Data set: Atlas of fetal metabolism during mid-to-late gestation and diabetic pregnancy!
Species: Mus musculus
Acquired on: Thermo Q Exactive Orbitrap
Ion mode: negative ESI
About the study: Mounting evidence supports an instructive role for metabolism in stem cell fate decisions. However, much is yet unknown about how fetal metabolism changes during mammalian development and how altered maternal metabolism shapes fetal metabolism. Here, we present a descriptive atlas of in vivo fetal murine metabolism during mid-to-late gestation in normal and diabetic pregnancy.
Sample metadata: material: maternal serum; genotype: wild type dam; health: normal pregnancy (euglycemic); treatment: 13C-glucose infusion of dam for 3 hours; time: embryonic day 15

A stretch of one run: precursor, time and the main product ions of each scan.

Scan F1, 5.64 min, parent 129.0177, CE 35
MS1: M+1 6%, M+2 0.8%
m/z,RelativeIntensity
59.0121,5
59.0234,3
70.0283,16
74.0233,3
85.0643,5
87.0434,6
88.0388,100
88.0611,4
89.0418,4
102.0182,12

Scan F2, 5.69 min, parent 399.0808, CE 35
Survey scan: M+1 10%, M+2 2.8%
m/z,RelativeIntensity
62.9626,15
80.9729,3
199.0362,100

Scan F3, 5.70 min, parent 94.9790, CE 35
m/z,RelativeIntensity
76.9684,100
94.9790,44

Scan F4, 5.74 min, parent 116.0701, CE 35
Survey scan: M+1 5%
m/z,RelativeIntensity
60.9915,1
73.0279,1
98.0231,1
116.0701,100

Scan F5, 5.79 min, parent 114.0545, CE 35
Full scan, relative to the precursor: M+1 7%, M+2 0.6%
m/z,RelativeIntensity
66.0333,1
71.0121,1
86.0231,1
112.0387,1
114.0545,100

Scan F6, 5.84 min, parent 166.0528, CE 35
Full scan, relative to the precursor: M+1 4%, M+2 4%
m/z,RelativeIntensity
68.9942,7
79.9557,38
80.9636,3
122.0313,1
166.0527,100

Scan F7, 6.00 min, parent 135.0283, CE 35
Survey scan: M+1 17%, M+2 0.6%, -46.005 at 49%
m/z,RelativeIntensity
59.0124,3
71.0123,3
72.9915,15
75.0072,100
76.0106,6
89.0229,3
117.0177,8
135.0282,71

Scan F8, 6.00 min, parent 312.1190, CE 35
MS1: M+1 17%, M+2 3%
m/z,RelativeIntensity
88.0388,100
88.0601,2
131.0446,15
180.0651,8

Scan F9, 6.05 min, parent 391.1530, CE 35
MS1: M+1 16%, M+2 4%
m/z,RelativeIntensity
72.0075,2
93.0329,2
119.0488,3
163.0385,9
166.0528,24
180.0650,100
196.0634,8
199.0361,8

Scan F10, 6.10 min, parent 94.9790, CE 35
m/z,RelativeIntensity
76.9684,100
94.9790,47

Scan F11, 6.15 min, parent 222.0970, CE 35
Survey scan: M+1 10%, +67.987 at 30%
m/z,RelativeIntensity
57.0331,9
59.0123,10
59.9837,8
60.9916,100
71.0124,10
73.0279,33
83.0123,4
87.0072,6
101.0228,33
130.0493,10

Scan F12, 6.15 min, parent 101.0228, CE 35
m/z,RelativeIntensity
56.9943,100
57.0330,4
60.9916,61
71.0124,5
73.0279,4
99.0412,4
101.0227,4

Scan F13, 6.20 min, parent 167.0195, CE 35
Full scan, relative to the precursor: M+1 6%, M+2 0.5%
m/z,RelativeIntensity
68.9942,2
69.0079,3
96.0187,10
97.0025,2
124.0136,60
142.0243,2
167.0195,100

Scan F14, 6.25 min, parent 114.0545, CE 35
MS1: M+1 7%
m/z,RelativeIntensity
66.0334,2
71.0122,4
71.0486,1
86.0231,1
114.0545,100

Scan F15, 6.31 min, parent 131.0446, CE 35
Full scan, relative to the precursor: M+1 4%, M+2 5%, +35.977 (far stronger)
m/z,RelativeIntensity
59.0122,93
59.9059,48
71.0125,67
71.0312,50
73.0278,100
88.0387,81
90.0435,58
115.0214,68
115.9189,87

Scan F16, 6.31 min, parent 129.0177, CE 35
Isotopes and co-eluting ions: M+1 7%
m/z,RelativeIntensity
57.0331,19
58.9924,97
67.0174,37
68.9942,94
83.0121,5
85.0279,100
86.0314,3
101.0227,3
129.0168,18

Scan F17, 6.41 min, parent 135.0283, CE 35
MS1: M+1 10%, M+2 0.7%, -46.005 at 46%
m/z,RelativeIntensity
59.0123,5
71.0123,3
72.9915,16
75.0072,100
76.0105,4
89.0229,8
117.0177,6
135.0282,69

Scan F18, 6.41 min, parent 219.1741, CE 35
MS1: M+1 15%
m/z,RelativeIntensity
60.9916,1
80.9153,1
219.1743,100

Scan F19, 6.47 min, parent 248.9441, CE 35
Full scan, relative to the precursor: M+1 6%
m/z,RelativeIntensity
80.9152,8
124.0136,8
167.0195,100

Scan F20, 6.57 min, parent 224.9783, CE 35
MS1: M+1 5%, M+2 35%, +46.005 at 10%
m/z,RelativeIntensity
124.0136,7
167.0195,100

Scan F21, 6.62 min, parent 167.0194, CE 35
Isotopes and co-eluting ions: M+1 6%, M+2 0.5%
m/z,RelativeIntensity
69.0079,2
96.0186,9
97.0027,2
124.0135,59
167.0194,100

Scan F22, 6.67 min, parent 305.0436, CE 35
m/z,RelativeIntensity
74.0231,8
80.9154,8
92.9266,11
94.9235,100
99.0548,6
128.0338,14
143.0443,31
160.0061,10
167.0208,6
196.0633,6

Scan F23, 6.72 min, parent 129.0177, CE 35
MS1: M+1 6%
m/z,RelativeIntensity
57.0331,33
58.9924,44
67.0174,86
68.0489,6
68.9942,36
71.0123,5
74.0231,6
83.0122,5
85.0279,100
129.0173,19

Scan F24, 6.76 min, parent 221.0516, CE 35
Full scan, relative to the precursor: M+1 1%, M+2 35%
m/z,RelativeIntensity
92.0332,100
156.0988,67
157.9803,61
164.9235,60
203.0350,73
208.2546,62
221.0478,65

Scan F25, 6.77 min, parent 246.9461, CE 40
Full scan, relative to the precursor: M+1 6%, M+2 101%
m/z,RelativeIntensity
78.9173,10
96.0187,2
124.0136,15
166.0530,2
167.0195,100
196.0635,3

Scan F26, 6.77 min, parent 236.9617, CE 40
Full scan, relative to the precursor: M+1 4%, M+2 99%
m/z,RelativeIntensity
78.9173,100

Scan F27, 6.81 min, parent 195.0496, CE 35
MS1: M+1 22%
m/z,RelativeIntensity
59.0124,12
71.0123,9
72.9916,5
75.0072,100
87.0071,9
89.0229,15
99.0071,6
129.0177,21
177.0389,28
195.0496,69

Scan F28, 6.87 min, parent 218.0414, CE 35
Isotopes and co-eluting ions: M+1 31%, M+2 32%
m/z,RelativeIntensity
76.1446,60
87.1343,60
89.0223,60
91.2428,100
139.6768,68
158.9728,62
204.9666,61

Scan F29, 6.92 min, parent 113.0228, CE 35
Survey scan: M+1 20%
m/z,RelativeIntensity
58.0366,4
59.0123,2
68.9944,4
71.0123,100
71.0487,4
72.0157,4
86.0313,7
87.0347,12
98.0228,2

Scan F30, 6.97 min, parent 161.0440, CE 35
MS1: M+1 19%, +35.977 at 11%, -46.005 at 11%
m/z,RelativeIntensity
59.0122,19
71.0122,45
72.0156,20
73.0191,33
86.0313,26
87.0347,23
96.9646,14
97.0188,21
103.0020,100
115.0296,32

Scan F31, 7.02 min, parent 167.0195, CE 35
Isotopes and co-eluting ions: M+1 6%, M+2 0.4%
m/z,RelativeIntensity
68.9941,3
69.0079,2
74.0224,3
89.0413,2
96.0187,8
97.0026,1
118.0395,2
124.0136,57
142.0242,1
167.0195,100

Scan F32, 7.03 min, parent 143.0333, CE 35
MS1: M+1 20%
m/z,RelativeIntensity
56.9945,10
59.0125,5
71.0123,100
72.0159,6
83.0484,13
87.0072,33
99.0074,7
101.0592,14
102.0548,7
115.0021,55

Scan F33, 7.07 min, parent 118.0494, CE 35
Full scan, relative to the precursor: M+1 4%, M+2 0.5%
m/z,RelativeIntensity
58.0045,3
59.0123,41
60.0431,2
71.0123,14
72.0075,96
72.9916,4
74.0232,100
89.0413,9
118.0493,37

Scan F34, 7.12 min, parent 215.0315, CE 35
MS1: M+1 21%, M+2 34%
m/z,RelativeIntensity
53.5938,98
56.2701,78
59.0749,76
66.2893,99
70.6160,84
154.7853,100
155.1483,83
189.6102,95

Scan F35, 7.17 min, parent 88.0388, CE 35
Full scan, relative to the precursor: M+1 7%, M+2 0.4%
m/z,RelativeIntensity
59.0123,4
71.0124,2
72.9917,1
88.0388,100

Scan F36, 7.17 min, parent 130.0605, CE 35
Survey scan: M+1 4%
m/z,RelativeIntensity
88.0388,100
89.0423,2
128.0336,4

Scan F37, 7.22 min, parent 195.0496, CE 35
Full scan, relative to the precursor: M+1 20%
m/z,RelativeIntensity
59.0123,14
71.0123,9
72.9916,6
75.0072,100
87.0071,12
89.0228,15
99.0071,9
129.0177,28
177.0388,21
195.0495,72

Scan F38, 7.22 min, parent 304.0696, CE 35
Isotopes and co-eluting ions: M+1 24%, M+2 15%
m/z,RelativeIntensity
79.9557,7
124.0057,100

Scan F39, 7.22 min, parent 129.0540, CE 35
m/z,RelativeIntensity
88.0388,100

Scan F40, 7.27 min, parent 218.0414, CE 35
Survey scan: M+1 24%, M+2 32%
m/z,RelativeIntensity
54.1682,74
59.0122,77
60.1976,90
60.7099,80
71.0127,82
158.4530,100
212.7976,85

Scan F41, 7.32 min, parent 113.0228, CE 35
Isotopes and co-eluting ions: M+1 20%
m/z,RelativeIntensity
55.0174,3
57.0331,15
71.0124,4
72.9914,3
83.0123,5
84.0201,16
85.0279,100
86.0311,7
95.0123,8
113.0227,11

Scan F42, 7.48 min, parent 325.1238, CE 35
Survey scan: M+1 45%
m/z,RelativeIntensity
125.0340,3
127.0496,19
128.0336,6
145.0602,100

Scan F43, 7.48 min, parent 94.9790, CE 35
m/z,RelativeIntensity
76.9684,100
94.9790,48

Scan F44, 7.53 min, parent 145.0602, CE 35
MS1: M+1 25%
m/z,RelativeIntensity
74.0232,8
84.0438,22
101.0704,12
107.0234,6
109.0392,19
125.0341,16
127.0496,82
128.0336,36
128.0530,13
145.0602,100

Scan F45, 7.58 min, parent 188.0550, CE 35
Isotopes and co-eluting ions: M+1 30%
m/z,RelativeIntensity
59.0123,38
100.0752,26
102.0544,97
128.0336,100
129.0371,11
144.0649,36
145.0966,20
146.0444,12
170.0444,20
188.0550,20

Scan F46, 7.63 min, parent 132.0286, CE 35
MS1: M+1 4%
m/z,RelativeIntensity
86.0233,5
88.0166,3
88.0388,100
114.0179,6
114.0374,4
115.0217,7
132.0286,40

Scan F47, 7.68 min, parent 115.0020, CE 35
m/z,RelativeIntensity
58.0365,4
59.0121,6
68.9941,8
69.0643,4
71.0123,100
71.0485,14
86.0313,15
87.0347,23
98.0231,5
115.0023,11

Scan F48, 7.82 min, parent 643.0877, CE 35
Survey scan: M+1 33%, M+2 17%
m/z,RelativeIntensity
241.0669,6
267.0464,25
269.0619,39
285.0392,7
295.0410,23
313.0517,100
329.0292,12
369.0086,6
495.0875,8
509.1032,10

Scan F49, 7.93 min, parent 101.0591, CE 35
m/z,RelativeIntensity
57.0330,22
59.0124,40
59.0235,19
59.0489,4
60.0077,8
72.0076,100
73.0281,10
74.0232,89

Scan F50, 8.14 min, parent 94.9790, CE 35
m/z,RelativeIntensity
76.9684,100
94.9790,52

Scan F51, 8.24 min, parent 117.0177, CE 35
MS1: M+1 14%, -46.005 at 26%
m/z,RelativeIntensity
60.9916,8
71.0124,4
72.0074,4
72.9681,3
73.0279,100
74.0232,4
74.0312,5
99.0072,3
117.0177,12

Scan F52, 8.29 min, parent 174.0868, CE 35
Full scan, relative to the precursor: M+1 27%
m/z,RelativeIntensity
58.0283,3
59.0124,3
86.0311,2
87.0072,6
88.0388,12
112.0105,7
113.0141,3
130.0494,4
131.0809,100
132.0845,8

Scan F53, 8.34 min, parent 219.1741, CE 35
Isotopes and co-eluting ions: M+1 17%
m/z,RelativeIntensity
219.0791,1
219.1024,1
219.1743,100
219.2101,1
219.2591,1

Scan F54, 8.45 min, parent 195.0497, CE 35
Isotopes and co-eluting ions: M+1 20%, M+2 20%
m/z,RelativeIntensity
71.0123,10
75.0072,100
87.0072,11
89.0142,12
90.0173,9
103.0021,17
105.0087,14
129.0177,38
177.0395,11
195.0495,69

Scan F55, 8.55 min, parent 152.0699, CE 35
m/z,RelativeIntensity
62.0754,32
74.0053,64
74.0226,39
89.0413,35
122.0357,100
132.0996,32
134.0342,68

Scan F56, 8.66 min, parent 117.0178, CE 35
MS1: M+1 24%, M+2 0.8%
m/z,RelativeIntensity
73.0279,100
74.0313,8
99.0072,10
117.0178,21

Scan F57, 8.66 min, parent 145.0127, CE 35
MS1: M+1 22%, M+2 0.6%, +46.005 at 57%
m/z,RelativeIntensity
57.0331,10
71.0124,3
73.0280,15
83.0125,2
101.0228,100
102.0261,13
127.0502,4
145.0130,9

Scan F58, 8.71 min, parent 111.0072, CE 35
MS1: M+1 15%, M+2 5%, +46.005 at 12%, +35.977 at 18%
m/z,RelativeIntensity
57.0331,20
68.9942,100
69.0330,26
85.0278,54

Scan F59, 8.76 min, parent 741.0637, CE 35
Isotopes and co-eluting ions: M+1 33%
m/z,RelativeIntensity
96.9681,36
194.9455,62
328.7578,31
351.0110,100
356.3729,30
387.3769,34
391.2842,35
411.1566,35
448.9733,83

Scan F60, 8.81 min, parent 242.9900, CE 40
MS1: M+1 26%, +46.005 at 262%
m/z,RelativeIntensity
60.9916,80
96.9678,36
102.0261,16
103.0295,28
119.0486,20
121.0639,14
129.0176,16
147.0189,22
147.0288,16
165.0540,100

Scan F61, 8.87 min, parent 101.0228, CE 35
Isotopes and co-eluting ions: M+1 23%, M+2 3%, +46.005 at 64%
m/z,RelativeIntensity
54.0372,3
56.9943,100
57.0330,6
60.9916,56
73.0278,9
101.0229,47

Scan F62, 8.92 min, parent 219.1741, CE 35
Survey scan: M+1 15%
m/z,RelativeIntensity
219.0964,1
219.1290,1
219.1742,100
219.2091,1
219.2641,1

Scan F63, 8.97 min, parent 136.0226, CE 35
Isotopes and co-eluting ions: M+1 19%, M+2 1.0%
m/z,RelativeIntensity
73.0190,22
73.9949,4
74.0223,21
74.9983,6
78.9574,5
91.0295,4
92.0329,4
118.0121,100
119.0155,10
136.0226,40

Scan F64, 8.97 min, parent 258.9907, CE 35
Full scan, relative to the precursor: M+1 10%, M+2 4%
m/z,RelativeIntensity
79.9556,6
80.9636,25
96.9678,6
107.0486,19
133.0279,5
135.0434,100
179.0334,15
187.0055,43
215.0006,8
258.9903,7

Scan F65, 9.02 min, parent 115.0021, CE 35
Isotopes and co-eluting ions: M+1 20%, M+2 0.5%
m/z,RelativeIntensity
71.0123,100
71.0486,2
72.0158,9
115.0021,11

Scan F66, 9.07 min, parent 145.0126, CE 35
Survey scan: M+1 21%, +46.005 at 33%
m/z,RelativeIntensity
56.9943,11
57.0330,9
73.0280,15
101.0228,100
101.0593,7
102.0262,12
114.0543,5
127.0493,8
128.0335,5
145.0127,9

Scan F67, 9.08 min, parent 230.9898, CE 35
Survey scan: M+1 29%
m/z,RelativeIntensity
71.0123,7
72.9915,2
107.0486,15
115.0021,34
133.0126,100
151.0386,7
187.0055,5

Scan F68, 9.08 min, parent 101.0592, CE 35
m/z,RelativeIntensity
57.0332,13
59.0124,100
59.0487,4
60.0076,8
60.0157,3
73.0280,7

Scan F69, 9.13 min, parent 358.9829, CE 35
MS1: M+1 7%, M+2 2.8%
m/z,RelativeIntensity
79.9558,2
119.0485,4
135.0435,4
163.0387,3
181.0491,46
199.0057,11
215.0004,4
261.0064,100

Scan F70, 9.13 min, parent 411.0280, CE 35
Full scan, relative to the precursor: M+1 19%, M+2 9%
m/z,RelativeIntensity
215.0510,2
227.0507,4
241.0668,12
267.0462,42
269.0619,4
285.0566,9
295.0411,32
313.0518,100

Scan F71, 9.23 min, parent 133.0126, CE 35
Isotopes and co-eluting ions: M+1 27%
m/z,RelativeIntensity
71.0123,45
72.0155,3
72.9916,10
89.0229,7
115.0021,100
116.0054,17
133.0126,37

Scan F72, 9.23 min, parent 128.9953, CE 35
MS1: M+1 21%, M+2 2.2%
m/z,RelativeIntensity
53.9470,2
57.0330,4
58.9924,80
67.0174,5
68.9942,76
78.9573,8
79.9559,13
85.0277,5
124.0520,2
128.9952,100

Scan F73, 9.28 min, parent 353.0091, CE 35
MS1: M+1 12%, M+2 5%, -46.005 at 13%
m/z,RelativeIntensity
156.9348,4
183.9716,4
211.9672,6
236.9016,21
237.0349,14
263.0003,7
265.0298,100
283.0403,3
309.0197,31
353.0102,5

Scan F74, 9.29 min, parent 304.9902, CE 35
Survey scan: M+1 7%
m/z,RelativeIntensity
75.0072,8
89.0228,2
96.9585,5
135.0282,100

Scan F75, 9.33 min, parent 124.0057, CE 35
m/z,RelativeIntensity
79.9559,36
81.9087,7
94.0284,17
124.0058,100

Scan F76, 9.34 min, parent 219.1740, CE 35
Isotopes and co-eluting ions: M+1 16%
m/z,RelativeIntensity
219.0874,1
219.1365,1
219.1743,100
219.1969,1
219.2491,1

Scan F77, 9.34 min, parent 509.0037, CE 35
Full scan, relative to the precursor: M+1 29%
m/z,RelativeIntensity
267.0461,10
269.0620,2
285.0557,3
295.0413,13
313.0515,100

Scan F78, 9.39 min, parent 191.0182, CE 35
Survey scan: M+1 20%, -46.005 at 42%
m/z,RelativeIntensity
57.0332,6
71.0125,6
85.0280,29
87.0072,100
88.0107,3
101.0230,5
111.0073,74
112.0107,9
129.0176,8
191.0192,6

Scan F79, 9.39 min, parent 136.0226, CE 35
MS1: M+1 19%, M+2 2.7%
m/z,RelativeIntensity
73.0190,24
73.9949,6
74.0224,25
74.9984,5
75.0072,9
76.0106,9
78.9575,12
118.0122,100
119.0154,13
136.0226,42

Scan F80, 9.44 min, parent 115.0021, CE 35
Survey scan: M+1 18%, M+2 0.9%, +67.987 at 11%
m/z,RelativeIntensity
68.9942,3
71.0123,100
71.0488,3
72.0156,8
79.9557,3
115.0022,10

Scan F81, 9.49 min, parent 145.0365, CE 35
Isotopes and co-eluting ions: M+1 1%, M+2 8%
m/z,RelativeIntensity
57.0330,26
59.0123,34
63.0538,19
71.0125,26
75.0071,45
85.0280,72
87.0073,100
101.0227,23
103.0380,28
129.0177,70

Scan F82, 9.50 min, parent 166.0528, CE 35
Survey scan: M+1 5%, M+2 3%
m/z,RelativeIntensity
68.9942,19
79.9558,37
80.9636,3
87.0069,2
121.0274,1
122.0313,2
136.0514,1
166.0528,100

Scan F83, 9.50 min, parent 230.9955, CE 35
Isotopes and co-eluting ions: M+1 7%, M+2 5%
m/z,RelativeIntensity
80.9635,2
95.9506,3
107.0486,13
133.0127,5
151.0385,100
187.0054,3
230.9959,19

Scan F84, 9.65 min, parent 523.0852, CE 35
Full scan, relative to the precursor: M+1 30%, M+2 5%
m/z,RelativeIntensity
95.9505,2
151.0385,55
187.0055,3
230.9958,100

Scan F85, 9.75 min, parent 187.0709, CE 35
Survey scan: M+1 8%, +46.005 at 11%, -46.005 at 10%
m/z,RelativeIntensity
78.9575,2
86.0231,2
88.0389,100
88.0593,2
96.9682,2
100.0389,4
132.0286,6
141.0658,3
143.0808,18
187.0713,7

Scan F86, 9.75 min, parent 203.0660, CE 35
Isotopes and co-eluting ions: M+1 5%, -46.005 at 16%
m/z,RelativeIntensity
88.0388,15
113.0705,3
114.0547,3
115.0861,100
141.0652,10
157.0607,3
159.0760,49
159.1121,8
185.0556,10
203.0660,16

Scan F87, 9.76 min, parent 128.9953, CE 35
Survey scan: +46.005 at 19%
m/z,RelativeIntensity
51.7098,43
77.5193,50
82.3519,56
86.0234,88
87.0438,100
88.0390,81

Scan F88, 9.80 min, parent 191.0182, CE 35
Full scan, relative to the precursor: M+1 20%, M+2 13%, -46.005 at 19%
m/z,RelativeIntensity
57.0331,4
85.0280,35
86.0313,5
87.0072,61
88.0106,4
111.0073,100
112.0105,13
129.0177,7
191.0181,6

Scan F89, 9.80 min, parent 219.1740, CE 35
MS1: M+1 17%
m/z,RelativeIntensity
219.0835,1
219.1291,1
219.1742,100
219.2090,2
219.2529,1

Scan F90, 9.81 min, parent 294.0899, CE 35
m/z,RelativeIntensity
88.0388,95
89.0422,39
158.1004,76
159.1126,45
160.1159,100
161.1182,30
162.1208,35
204.0945,30
276.0801,43
294.0899,42

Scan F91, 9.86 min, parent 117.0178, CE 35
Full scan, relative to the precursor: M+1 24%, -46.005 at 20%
m/z,RelativeIntensity
59.0123,2
60.9916,24
71.9894,2
72.9682,8
73.0279,100
74.0312,7
99.0071,9
117.0177,23

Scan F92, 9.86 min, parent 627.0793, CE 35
m/z,RelativeIntensity
88.0389,28
157.0966,25
159.1125,74
201.0865,25
247.0926,26
265.0302,43
273.0722,55
291.0827,100
309.0198,99
367.9969,16

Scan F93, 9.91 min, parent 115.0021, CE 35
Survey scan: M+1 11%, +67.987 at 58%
m/z,RelativeIntensity
59.0123,6
68.9941,8
71.0123,100
71.0485,10
79.9559,5
115.0019,9

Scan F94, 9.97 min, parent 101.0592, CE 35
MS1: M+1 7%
m/z,RelativeIntensity
56.9943,81
60.9916,48
71.0124,4
73.0281,4
86.0958,2
88.0386,2
99.0411,4
101.0592,100

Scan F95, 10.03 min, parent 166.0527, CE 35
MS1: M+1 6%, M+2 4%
m/z,RelativeIntensity
68.9942,20
79.9557,35
80.9636,3
87.0072,2
122.0310,2
166.0528,100

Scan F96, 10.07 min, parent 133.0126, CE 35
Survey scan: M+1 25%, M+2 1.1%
m/z,RelativeIntensity
71.0123,44
72.0156,4
72.9915,10
89.0229,8
115.0021,100
116.0054,15
133.0126,39

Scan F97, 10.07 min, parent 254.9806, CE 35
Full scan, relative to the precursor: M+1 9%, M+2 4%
m/z,RelativeIntensity
71.0123,6
87.0072,3
96.9584,2
112.9866,2
115.0021,25
175.0233,100
254.9800,4

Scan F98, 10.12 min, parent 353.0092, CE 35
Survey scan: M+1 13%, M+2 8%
m/z,RelativeIntensity
115.0022,3
175.0231,5
183.9722,4
211.9671,5
237.0344,12
263.0003,3
265.0299,100
283.0408,3
309.0195,30
353.0083,5

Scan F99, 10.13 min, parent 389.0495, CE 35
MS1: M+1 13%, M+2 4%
m/z,RelativeIntensity
88.0388,4
96.9585,100
96.9835,2
157.0967,4
159.1123,11
201.0866,4
203.1023,2
247.0923,3
273.0717,8
291.0822,14

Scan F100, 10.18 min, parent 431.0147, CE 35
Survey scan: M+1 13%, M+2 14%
m/z,RelativeIntensity
94.9792,31
96.9583,9
138.9689,60
173.9848,100
231.0430,18
261.0532,10
271.0398,10
275.0327,57
289.0495,14
333.0377,36
